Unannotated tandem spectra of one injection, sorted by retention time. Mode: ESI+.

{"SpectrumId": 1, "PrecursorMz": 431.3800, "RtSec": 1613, "mass_to_charge": [123.135,147.074,149.127,163.191,173.167,209.109,210.973,226.246,227.155,228.170,242.818,244.149,245.183,311.338,312.324,313.185,318.955,320.977,342.182,343.067,361.216,371.322,375.364,385.355,386.442,395.324,403.349,413.369,414.251], "h": [3,3,4,3,14,12,5,3,3,8,3,56,8,31,100,3,31,58,3,19,3,4,6,6,4,3,6,55,5]}

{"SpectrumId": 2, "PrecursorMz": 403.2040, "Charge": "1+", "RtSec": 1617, "mass_to_charge": [291.099,329.217,347.175,385.418], "h": [5,3,100,10]}

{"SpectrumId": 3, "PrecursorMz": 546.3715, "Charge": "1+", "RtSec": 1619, "mass_to_charge": [403.395,434.469,444.174,454.095,455.341,459.335,461.524,484.704,486.146,487.419,488.507,490.447,495.492,510.496,511.396,527.552,528.517,529.438,537.835], "h": [4,4,4,3,4,20,3,3,11,28,7,5,4,7,13,21,61,100,5]}

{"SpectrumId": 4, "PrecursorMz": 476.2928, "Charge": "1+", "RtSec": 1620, "mass_to_charge": [195.135,385.302,441.300,457.488,459.433], "h": [6,4,45,9,100]}

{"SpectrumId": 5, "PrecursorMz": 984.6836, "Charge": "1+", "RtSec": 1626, "mass_to_charge": [199.082,227.127,227.989,243.205,287.235,331.259,337.330,359.310,459.402,487.364,503.470,531.435,741.594,769.656,966.751,967.813,968.784], "h": [22,100,4,3,4,7,7,4,6,6,4,4,4,5,8,57,3]}

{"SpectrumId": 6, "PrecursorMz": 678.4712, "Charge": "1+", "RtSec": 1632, "mass_to_charge": [184.025,227.198,660.674,661.551,670.099], "h": [100,10,10,34,28]}

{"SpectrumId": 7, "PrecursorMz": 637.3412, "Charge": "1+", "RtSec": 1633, "mass_to_charge": [165.031,241.062,297.125,353.188,393.086,525.158,525.223,581.285,637.344], "h": [14,7,12,99,6,7,24,91,100]}

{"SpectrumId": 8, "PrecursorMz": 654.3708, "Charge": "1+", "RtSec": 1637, "mass_to_charge": [255.109,311.207,367.215,368.272,447.236,448.256,542.480,582.470,594.504,595.494,596.497,597.373,598.398,599.351,621.739,622.493,635.821,636.651,637.426,645.501], "h": [4,3,4,3,6,4,5,17,6,16,10,38,100,7,4,6,3,18,77,3]}

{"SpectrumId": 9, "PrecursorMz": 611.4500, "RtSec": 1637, "mass_to_charge": [149.045,167.055,199.133,213.148,221.084,222.084,239.094,240.095,281.051,282.051,285.009,286.009,299.061,300.062,309.279,355.069,356.070,400.985,401.985,415.036,416.036,419.995,490.055,526.264], "h": [14,4,5,5,21,9,13,7,8,7,14,10,15,13,12,69,100,4,9,6,11,6,5,5]}

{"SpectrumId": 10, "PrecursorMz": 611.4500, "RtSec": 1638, "mass_to_charge": [355.070,356.095,357.061,372.127,578.319,587.044,593.417,594.489,595.384], "h": [39,50,7,4,4,5,9,100,4]}

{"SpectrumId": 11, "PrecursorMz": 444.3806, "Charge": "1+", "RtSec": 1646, "mass_to_charge": [100.124,106.887,109.101,122.054,135.117,149.059,192.067,222.947,245.848,258.749,281.257,300.193,308.011,311.292,318.206,324.329,325.328,388.219,426.337], "h": [13,20,21,30,17,18,23,14,15,15,14,17,19,25,100,21,56,31,42]}

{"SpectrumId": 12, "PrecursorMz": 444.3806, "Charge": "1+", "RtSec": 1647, "mass_to_charge": [165.118,223.198,234.193,272.198,300.364,304.982,307.253,308.151,317.282,318.185,324.311,325.330,326.260,334.309,345.316,356.366,358.397,359.250,360.289,366.375,370.355,371.289,380.099,384.325,385.264,386.340,388.372,401.328,408.354,409.326,425.065,426.369,427.310,428.107,429.302,435.714], "h": [6,7,7,4,4,6,5,6,4,48,6,11,4,4,5,4,8,4,8,6,11,5,5,26,4,20,25,7,7,16,4,79,100,4,5,17]}

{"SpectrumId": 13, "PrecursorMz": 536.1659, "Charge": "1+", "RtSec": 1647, "mass_to_charge": [104.107,147.065,149.045,167.055,221.084,223.063,225.043,239.094,281.051,299.061,326.965,341.018,344.976,359.028,415.036], "h": [4,3,62,19,12,9,8,7,60,100,8,6,33,14,19]}

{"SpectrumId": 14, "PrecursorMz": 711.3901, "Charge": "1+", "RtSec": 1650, "mass_to_charge": [309.311,310.661,433.189,439.391,521.524,537.564,541.759,561.508,574.971,579.541,580.766,591.622,595.637,599.404,604.296,609.541,613.655,623.544,625.577,626.596,635.495,637.421,638.566,650.671,651.497,652.592,653.484,654.826,655.525,674.748,675.582,692.773,693.663,694.605,699.910,702.975], "h": [4,4,4,5,5,4,4,4,5,5,5,6,11,4,4,4,4,7,5,6,5,21,7,6,19,11,100,6,4,9,6,19,22,15,6,7]}

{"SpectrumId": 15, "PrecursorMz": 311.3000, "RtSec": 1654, "mass_to_charge": [95.092,109.101,123.120,139.149,143.103,153.140,165.216,167.191,177.219,185.193,191.215,213.201,237.232,251.098,253.250,255.321,269.336,275.306,279.234,293.295,294.239,311.303], "h": [4,5,9,3,12,4,3,14,5,3,12,4,4,4,4,9,5,33,9,100,5,52]}

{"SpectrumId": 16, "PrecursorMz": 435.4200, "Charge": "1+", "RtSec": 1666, "mass_to_charge": [109.059,123.051,137.137,151.074,165.156,191.181,193.238,233.169,275.242,293.307,311.296,322.878,324.948,361.298,377.298,378.390,379.254,389.421,399.388,417.401,418.300], "h": [7,6,4,15,3,4,7,5,4,4,3,9,4,3,3,5,7,3,9,100,4]}

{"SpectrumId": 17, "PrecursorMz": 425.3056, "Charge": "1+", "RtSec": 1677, "mass_to_charge": [211.055,267.155,271.233,303.229,313.212,321.202,323.206,325.271,341.336,351.339,365.288,369.208,381.319,383.278,389.341,397.326,406.449,407.380,408.412], "h": [14,40,3,4,3,14,100,3,5,10,7,45,34,3,3,13,6,62,8]}

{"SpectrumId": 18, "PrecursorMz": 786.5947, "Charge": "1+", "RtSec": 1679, "mass_to_charge": [133.086,184.073,311.294], "h": [11,34,100]}

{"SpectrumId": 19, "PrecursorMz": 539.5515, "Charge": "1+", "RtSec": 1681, "mass_to_charge": [270.270,271.171,479.376,501.435,503.431,506.163,521.578,522.311], "h": [100,3,5,3,5,13,19,37]}

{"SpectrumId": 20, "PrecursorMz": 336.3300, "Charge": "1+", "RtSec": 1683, "mass_to_charge": [111.100,123.074,124.133,125.140,137.864,139.051,152.196,161.162,163.134,164.100,166.218,175.170,177.105,178.116,180.129,182.111,184.131,189.148,192.049,194.222,206.122,208.226,222.212,224.152,234.185,238.297,240.234,266.162,276.324,280.274,300.272,301.290,304.308,318.290,319.294,336.330], "h": [2,1,1,2,2,1,2,1,1,1,4,1,2,4,2,1,1,1,2,3,3,4,2,1,6,1,1,1,1,3,1,7,1,22,17,100]}

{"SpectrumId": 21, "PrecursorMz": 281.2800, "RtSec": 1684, "mass_to_charge": [69.071,71.090,81.084,97.086,109.092,111.109,123.154,125.115,137.117,151.163,153.120,155.059,165.145,168.813,179.199,183.238,193.213,197.243,205.088,206.074,207.147,211.208,221.215,223.207,224.862,225.757,235.211,239.210,245.135,246.088,253.206,263.189,264.131], "h": [5,5,7,14,10,8,14,6,9,8,3,3,8,22,10,5,7,5,4,4,21,5,12,11,50,5,11,5,21,4,4,100,9]}

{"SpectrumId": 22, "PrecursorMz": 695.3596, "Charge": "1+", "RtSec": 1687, "mass_to_charge": [184.129,388.462,393.403,397.291,415.332,435.416,449.315,521.601,537.465,563.525,565.538,571.643,575.598,584.496,593.481,594.421,597.562,607.501,608.636,611.588,616.818,619.686,621.547,633.651,635.045,635.757,636.754,637.609,639.561,641.414,659.652,660.506,663.701,676.602,677.552,678.624], "h": [5,4,7,5,4,5,4,7,14,12,5,10,4,6,55,10,11,5,4,8,5,7,13,4,5,32,5,16,31,4,12,13,8,12,100,21]}

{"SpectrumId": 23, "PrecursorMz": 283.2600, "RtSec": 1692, "mass_to_charge": [100.070,111.073,116.088,135.165,137.114,151.177,177.221,209.155,212.251,213.254,223.143,227.234,233.153,247.221,264.285,265.244], "h": [14,7,10,11,20,7,8,15,14,14,7,12,13,54,11,100]}

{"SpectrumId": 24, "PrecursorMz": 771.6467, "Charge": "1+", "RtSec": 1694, "mass_to_charge": [400.220,419.390,460.132,479.510,501.254,539.346,571.529,585.386,627.625,630.623,637.122,641.472,659.557,660.714,670.634,673.602,686.641,693.583,695.590,697.499,698.599,711.683,712.564,713.528,719.575,722.019,725.692,735.799,736.669,739.646,753.637,754.661,755.513,756.200,760.311,763.339], "h": [10,10,11,11,12,11,13,9,11,14,15,15,39,12,9,26,12,15,19,10,10,49,50,25,10,9,11,23,41,12,100,40,9,13,10,14]}

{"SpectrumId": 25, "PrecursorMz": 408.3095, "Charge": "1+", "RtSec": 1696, "mass_to_charge": [109.121,136.036,137.165,149.062,169.206,177.192,189.200,191.245,203.168,220.266,221.211,222.160,249.282,250.221,266.229,268.324,273.278,294.283,295.274,305.316,338.358,348.382,349.369,350.371,351.404,352.385,361.335,362.364,363.349,364.385,376.384,378.462,389.477,390.429,391.333], "h": [6,27,5,6,3,5,4,10,4,22,63,20,32,56,46,5,26,13,5,12,3,5,6,9,6,6,5,68,7,4,6,4,45,100,35]}

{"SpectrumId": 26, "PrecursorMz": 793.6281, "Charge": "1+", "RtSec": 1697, "mass_to_charge": [184.056,281.293,385.315,453.442,479.473,491.502,492.916,563.446,571.268,573.399,577.389,605.514,607.552,608.633,625.544,644.013,649.621,657.281,659.567,660.952,661.727,677.575,691.477,705.402,706.624,711.672,716.622,719.726,733.602,734.519,750.149,757.509,761.706,767.490,775.687,776.672], "h": [19,10,14,12,19,24,14,11,12,14,12,13,23,53,12,19,12,18,14,17,13,18,21,16,15,26,15,36,39,17,26,18,12,14,100,48]}

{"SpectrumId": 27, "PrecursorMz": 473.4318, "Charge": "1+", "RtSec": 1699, "mass_to_charge": [139.140,174.180,205.207,237.220,244.054,253.209,255.233,265.190,267.243,315.336,329.304,333.366,341.316,347.356,360.310,361.264,375.345,385.389,389.413,397.250,399.289,400.259,413.357,414.347,415.416,417.242,418.358,427.491,429.450,431.468,437.486,438.454,441.450,445.481,455.384,456.421], "h": [3,4,3,6,5,3,3,5,8,4,5,3,3,8,4,5,6,10,6,3,11,6,14,5,14,83,8,9,5,3,7,6,5,7,100,48]}

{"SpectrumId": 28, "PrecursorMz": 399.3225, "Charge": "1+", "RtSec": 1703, "mass_to_charge": [129.099,149.079,183.191,199.134,215.161,227.258,233.156,243.230,255.227,259.234,267.290,269.213,273.276,287.119,297.268,299.215,300.207,311.365,315.251,325.277,339.073,341.316,343.248,353.428,363.365,371.215,380.660,381.349,382.358], "h": [5,6,4,14,3,4,4,3,47,4,4,4,19,10,6,100,4,7,8,8,11,4,43,11,8,17,7,54,41]}

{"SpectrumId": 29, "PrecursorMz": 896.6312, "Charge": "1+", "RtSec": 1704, "mass_to_charge": [199.087,227.139,255.208,331.317,459.377,487.416,711.761,809.534,878.662,879.644], "h": [58,100,6,3,5,7,5,4,8,44]}

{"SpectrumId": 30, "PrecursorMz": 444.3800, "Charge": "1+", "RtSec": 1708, "mass_to_charge": [193.071,195.146,205.111,221.097,223.122,224.132,242.194,257.306,262.219,269.289,297.312,300.268,304.200,305.991,311.345,318.196,325.327,341.247,344.225,349.298,370.304,384.355,386.388,388.208,390.373,398.450,400.448,409.425,426.464,427.370,428.121], "h": [4,7,4,3,15,23,4,9,4,3,4,22,6,4,27,5,9,7,5,9,7,10,6,54,4,5,8,12,100,45,4]}

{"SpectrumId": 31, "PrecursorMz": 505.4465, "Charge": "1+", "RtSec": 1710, "mass_to_charge": [281.260,351.380,393.379,394.016,487.523,488.425], "h": [25,5,100,4,6,4]}

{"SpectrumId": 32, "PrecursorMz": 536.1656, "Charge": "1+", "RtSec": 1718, "mass_to_charge": [149.045,167.055,221.084,223.063,225.043,239.095,281.051,299.062,309.278,310.282,326.965,341.018,344.976,359.028,415.036,423.289,507.457], "h": [51,16,9,8,3,7,59,100,3,5,5,7,20,17,48,3,8]}

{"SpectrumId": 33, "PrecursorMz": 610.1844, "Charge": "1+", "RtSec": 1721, "mass_to_charge": [149.045,167.055,171.138,172.141,221.084,227.200,228.204,239.094,266.998,281.051,285.009,299.061,306.181,307.189,344.976,355.069,400.984,415.036,418.995,526.362,592.409], "h": [17,5,13,6,26,11,7,16,3,13,28,22,7,8,5,100,11,10,8,7,4]}

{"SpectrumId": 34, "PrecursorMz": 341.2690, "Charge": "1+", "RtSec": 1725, "mass_to_charge": [117.096,209.195,229.220,239.275,253.258,257.185,267.288,281.237,285.342,305.331,309.352,313.323,323.380], "h": [5,5,11,5,6,4,44,12,11,13,10,10,100]}

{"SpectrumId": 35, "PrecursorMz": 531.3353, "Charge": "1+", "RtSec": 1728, "mass_to_charge": [441.340,446.476,457.389,475.328,513.511], "h": [4,14,3,100,14]}

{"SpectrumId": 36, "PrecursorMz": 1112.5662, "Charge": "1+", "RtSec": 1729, "mass_to_charge": [309.356,353.355,361.352,417.992,511.445,529.448,551.630,573.563,623.635,639.760,655.599,657.740,762.612,783.992,789.674,792.679,795.704,821.579,829.102,856.483,872.630,902.909,969.817,1003.270,1015.154,1029.015,1030.595,1040.746,1042.970,1048.890,1061.792,1063.973,1067.805,1078.072,1095.191,1096.088], "h": [88,13,10,9,12,13,15,37,10,16,9,24,12,11,9,15,11,13,9,14,13,17,10,14,10,8,9,13,16,17,11,87,10,8,53,100]}

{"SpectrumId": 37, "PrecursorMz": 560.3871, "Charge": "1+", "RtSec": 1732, "mass_to_charge": [309.344,383.388,389.672,402.837,415.437,419.503,421.508,429.253,432.500,443.460,448.531,458.536,459.425,460.655,473.466,475.228,485.448,497.376,500.238,501.517,502.760,503.704,504.568,514.595,515.501,523.772,524.621,525.446,526.688,528.246,541.701,542.493,543.447,544.383,551.337,552.209], "h": [4,4,6,4,5,4,21,4,4,7,27,7,5,5,35,8,4,14,24,13,14,6,7,9,11,6,6,12,4,7,46,88,100,7,11,16]}

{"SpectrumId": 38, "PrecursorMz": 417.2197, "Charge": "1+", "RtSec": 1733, "mass_to_charge": [305.076,319.124,361.129,361.749,363.190,375.168,399.342], "h": [4,6,100,4,13,10,7]}

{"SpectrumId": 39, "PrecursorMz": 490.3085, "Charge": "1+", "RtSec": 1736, "mass_to_charge": [351.393,371.381,377.316,378.371,402.034,416.353,429.514,430.407,432.526,434.348,454.505,455.379,458.376,472.342,473.412], "h": [7,3,7,4,6,6,3,3,3,14,4,11,3,100,37]}

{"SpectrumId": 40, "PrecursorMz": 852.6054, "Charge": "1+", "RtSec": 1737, "mass_to_charge": [199.159,227.175,459.386,487.481,765.668,834.680,835.754], "h": [59,100,6,4,5,6,48]}

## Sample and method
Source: Homo sapiens
Mass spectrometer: LTQ Orbitrap Velos
Method: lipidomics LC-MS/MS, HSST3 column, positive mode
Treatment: mock infection (control)
Material: primary lung fibroblasts
Time: 48 h
Project: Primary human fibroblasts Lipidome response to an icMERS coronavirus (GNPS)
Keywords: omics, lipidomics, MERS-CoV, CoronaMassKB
